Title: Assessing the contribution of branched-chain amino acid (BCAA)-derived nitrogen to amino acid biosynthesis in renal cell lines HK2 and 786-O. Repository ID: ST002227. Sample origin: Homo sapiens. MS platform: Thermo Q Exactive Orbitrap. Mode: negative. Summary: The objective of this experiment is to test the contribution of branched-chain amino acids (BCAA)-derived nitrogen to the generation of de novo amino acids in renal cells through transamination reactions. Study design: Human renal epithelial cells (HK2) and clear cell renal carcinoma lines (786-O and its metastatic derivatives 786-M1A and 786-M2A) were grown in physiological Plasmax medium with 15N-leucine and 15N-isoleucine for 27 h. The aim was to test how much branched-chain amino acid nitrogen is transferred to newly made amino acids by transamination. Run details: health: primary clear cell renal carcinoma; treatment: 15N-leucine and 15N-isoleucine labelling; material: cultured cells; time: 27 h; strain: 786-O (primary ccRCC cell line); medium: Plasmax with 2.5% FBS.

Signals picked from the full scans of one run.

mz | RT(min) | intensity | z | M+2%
194.946 | 12.27 | 5.7e7 | - | -
176.935 | 12.27 | 2.9e7 | 1 | 1
174.946 | 12.27 | 5.4e6 | - | -
254.912 | 12.27 | 5.2e6 | - | -
334.879 | 12.27 | 2.0e6 | - | -
512.821 | 12.27 | 1.7e6 | - | -
414.845 | 12.27 | 1.5e6 | - | -
236.902 | 12.27 | 1.1e6 | - | -
216.928 | 12.29 | 2.9e6 | - | -
314.879 | 12.29 | 1.2e6 | - | -
78.959 | 12.31 | 7.5e6 | - | -
158.925 | 12.31 | 1.3e6 | - | -
136.962 | 12.31 | 8.9e5 | - | -
96.960 | 12.33 | 8.1e6 | - | -
412.881 | 12.33 | 1.3e6 | - | -
118.951 | 12.33 | 1.2e6 | - | -
152.926 | 12.33 | 1.0e6 | - | -
426.021 | 12.36 | 1.0e6 | - | -
115.076 | 12.38 | 1.6e6 | - | -
91.022 | 12.38 | 1.4e6 | - | -
168.990 | 12.40 | 1.5e6 | 1 | -
87.045 | 12.44 | 1.1e6 | - | -
565.046 | 12.46 | 7.7e6 | 1 | 7
78.959 | 12.50 | 5.8e6 | - | -
96.969 | 12.55 | 6.8e7 | - | -
96.960 | 12.55 | 1.3e7 | - | -
101.060 | 12.55 | 1.4e6 | - | -
115.076 | 12.57 | 1.6e6 | - | -
194.936 | 12.59 | 3.6e6 | - | -
157.123 | 12.61 | 1.1e6 | - | -
143.107 | 12.61 | 1.0e6 | - | -
101.060 | 12.63 | 1.4e6 | - | -
100.985 | 12.65 | 1.6e6 | - | -
78.959 | 12.71 | 3.7e6 | - | -
96.969 | 12.75 | 4.7e7 | - | -
91.022 | 12.75 | 1.5e6 | - | -
100.985 | 12.80 | 1.7e6 | - | -
101.060 | 12.80 | 1.4e6 | - | -
96.969 | 12.82 | 4.1e7 | - | -
96.960 | 12.82 | 1.5e7 | - | -
78.959 | 12.82 | 3.3e6 | - | -
194.900 | 12.86 | 8.6e5 | - | -
196.894 | 12.90 | 1.7e7 | - | -
197.894 | 12.90 | 2.1e6 | 1 | -
178.884 | 12.92 | 2.1e6 | - | -
78.959 | 12.94 | 2.8e6 | - | -
157.123 | 13.03 | 9.7e5 | - | -
184.985 | 13.05 | 1.4e6 | 1 | -
100.985 | 13.07 | 1.9e6 | - | -
87.045 | 13.07 | 1.1e6 | - | -
96.960 | 13.13 | 1.0e7 | - | -
91.022 | 13.13 | 1.3e6 | - | -
129.019 | 13.15 | 1.2e6 | 1 | -
173.008 | 13.17 | 2.8e6 | 1 | 1
166.974 | 13.17 | 1.1e6 | - | -
166.974 | 13.24 | 1.2e6 | - | -
96.969 | 13.26 | 1.9e7 | - | -
274.871 | 13.26 | 1.4e6 | - | -
87.045 | 13.26 | 9.9e5 | - | -
505.987 | 13.28 | 3.6e6 | - | -
506.984 | 13.28 | 1.2e6 | 1 | -
143.107 | 13.28 | 9.3e5 | - | -
115.076 | 13.34 | 1.4e6 | - | -
157.123 | 13.36 | 9.1e5 | - | -
96.960 | 13.43 | 1.7e6 | - | -
91.022 | 13.43 | 1.3e6 | - | -
115.076 | 13.45 | 1.4e6 | - | -
101.060 | 13.45 | 1.3e6 | - | -
100.985 | 13.47 | 1.8e6 | - | -
157.123 | 13.49 | 9.3e5 | - | -
91.022 | 13.57 | 1.3e6 | - | -
111.008 | 13.59 | 1.9e6 | 1 | -
191.019 | 13.62 | 3.7e7 | 1 | 1
87.045 | 13.62 | 1.1e6 | - | -
96.969 | 13.64 | 1.2e7 | - | -
115.076 | 13.66 | 1.5e6 | - | -
87.045 | 13.72 | 1.0e6 | - | -
94.980 | 13.74 | 5.0e6 | - | -
91.022 | 13.76 | 1.2e6 | - | -
101.060 | 13.80 | 1.3e6 | - | -
157.123 | 13.89 | 9.1e5 | - | -
90.971 | 13.91 | 2.3e6 | - | -
172.957 | 13.91 | 1.1e6 | - | -
482.960 | 13.91 | 9.9e5 | - | -
153.066 | 13.91 | 9.6e5 | 1 | -
272.882 | 13.99 | 1.5e6 | - | -
94.980 | 14.04 | 5.0e6 | - | -
90.971 | 14.04 | 2.4e6 | - | -
157.123 | 14.06 | 9.3e5 | - | -
87.045 | 14.14 | 9.8e5 | - | -
94.980 | 14.22 | 5.5e6 | - | -
87.045 | 14.31 | 9.8e5 | - | -
94.980 | 14.35 | 5.3e6 | - | -
157.123 | 14.35 | 9.0e5 | - | -
96.969 | 14.40 | 6.4e6 | - | -
90.971 | 14.40 | 2.7e6 | - | -
100.985 | 14.42 | 2.1e6 | - | -
91.022 | 14.42 | 1.3e6 | - | -
157.123 | 14.55 | 9.2e5 | - | -
94.980 | 14.57 | 5.3e6 | - | -
87.045 | 14.63 | 1.0e6 | - | -
320.061 | 14.70 | 3.7e6 | 1 | 2
194.905 | 14.74 | 7.5e6 | - | -
116.928 | 14.74 | 2.7e6 | - | -
195.905 | 14.74 | 1.2e6 | 1 | 4
157.123 | 14.74 | 8.8e5 | - | -
96.969 | 14.79 | 4.5e6 | - | -
96.969 | 14.92 | 4.3e6 | - | -
87.045 | 14.92 | 9.5e5 | - | -
91.022 | 14.94 | 1.2e6 | - | -
100.985 | 14.96 | 2.0e6 | - | -
94.980 | 15.16 | 5.7e6 | - | -
157.123 | 15.16 | 9.7e5 | - | -
96.969 | 15.26 | 3.5e6 | - | -
172.957 | 15.26 | 2.6e6 | - | -
87.045 | 15.31 | 1.0e6 | - | -
115.076 | 15.33 | 1.3e6 | - | -
157.123 | 15.33 | 8.8e5 | - | -
94.980 | 15.46 | 5.4e6 | - | -
96.969 | 15.46 | 3.3e6 | - | -
90.971 | 15.46 | 3.2e6 | - | -
100.985 | 15.46 | 2.2e6 | - | -
94.980 | 15.50 | 5.7e6 | - | -
91.022 | 15.55 | 1.3e6 | - | -
87.045 | 15.55 | 1.0e6 | - | -
94.980 | 15.61 | 5.7e6 | - | -
96.969 | 15.61 | 3.0e6 | - | -
157.123 | 15.64 | 8.7e5 | - | -
90.971 | 15.68 | 3.1e6 | - | -
96.969 | 15.72 | 2.9e6 | - | -
157.123 | 15.72 | 9.1e5 | - | -
93.034 | 15.91 | 1.9e6 | - | -
157.123 | 15.94 | 8.7e5 | - | -
157.123 | 16.00 | 8.8e5 | - | -
91.022 | 16.13 | 1.3e6 | - | -
100.985 | 16.23 | 2.4e6 | - | -
87.045 | 16.30 | 9.1e5 | - | -
87.045 | 16.36 | 9.6e5 | - | -
157.123 | 16.38 | 8.9e5 | - | -
93.034 | 16.45 | 1.9e6 | - | -
91.022 | 16.47 | 1.3e6 | - | -
157.123 | 16.49 | 8.7e5 | - | -
100.985 | 16.56 | 2.9e6 | - | -
157.123 | 16.62 | 8.6e5 | - | -
96.969 | 16.66 | 2.0e6 | - | -
100.985 | 16.75 | 3.0e6 | - | -
87.045 | 16.77 | 9.6e5 | - | -
94.980 | 16.81 | 5.5e6 | - | -
100.985 | 16.90 | 3.5e6 | - | -
157.123 | 16.90 | 8.8e5 | - | -
90.971 | 16.92 | 3.7e6 | - | -
96.969 | 16.94 | 1.8e6 | - | -
100.985 | 17.07 | 4.0e6 | - | -
87.045 | 17.11 | 9.4e5 | - | -
100.985 | 17.16 | 4.4e6 | - | -
94.993 | 17.22 | 8.8e5 | - | -
87.045 | 17.24 | 9.6e5 | - | -
162.959 | 17.26 | 1.6e6 | - | -
166.957 | 17.26 | 9.0e5 | - | -
100.985 | 17.28 | 1.7e7 | - | -
80.011 | 17.31 | 2.0e6 | - | -
91.022 | 17.31 | 1.3e6 | - | -
157.123 | 17.31 | 8.9e5 | - | -
156.942 | 17.33 | 2.2e6 | - | -
93.034 | 17.33 | 1.9e6 | - | -
87.045 | 17.33 | 1.1e6 | - | -
105.936 | 17.33 | 9.7e5 | - | -
96.988 | 17.35 | 1.4e6 | - | -
115.076 | 17.35 | 1.3e6 | - | -
166.957 | 17.37 | 2.2e7 | - | -
222.914 | 17.37 | 1.6e6 | - | -
262.906 | 17.37 | 1.1e6 | - | -
101.060 | 17.43 | 1.4e6 | - | -
328.878 | 17.43 | 1.2e6 | - | -
96.988 | 17.45 | 3.3e6 | - | -
162.959 | 17.47 | 1.3e8 | 1 | 1
348.887 | 17.47 | 1.4e6 | - | -
228.942 | 17.47 | 9.6e5 | - | -
202.952 | 17.49 | 4.2e6 | - | -
314.899 | 17.49 | 2.9e6 | - | -
368.383 | 17.49 | 2.7e6 | 2 | -
590.813 | 17.49 | 2.1e6 | 1 | -
416.898 | 17.49 | 1.6e6 | - | -
344.876 | 17.49 | 1.1e6 | - | -
250.939 | 17.49 | 1.0e6 | - | -
364.872 | 17.49 | 9.9e5 | - | -
394.850 | 17.49 | 8.7e5 | - | -
80.011 | 17.52 | 6.4e6 | 1 | -
665.777 | 17.52 | 4.1e6 | 1 | -
378.885 | 17.52 | 3.6e6 | - | -
632.790 | 17.52 | 3.4e6 | 1 | -
685.772 | 17.52 | 3.2e6 | 1 | -
190.954 | 17.52 | 2.8e6 | - | -
601.804 | 17.52 | 1.1e6 | - | -
707.768 | 17.52 | 9.0e5 | - | -
228.931 | 17.54 | 1.4e8 | 1 | 1
162.959 | 17.54 | 1.3e8 | 1 | -
400.866 | 17.54 | 1.1e8 | 1 | 2
334.895 | 17.54 | 9.6e7 | 1 | 2
294.902 | 17.54 | 7.5e7 | 1 | 2
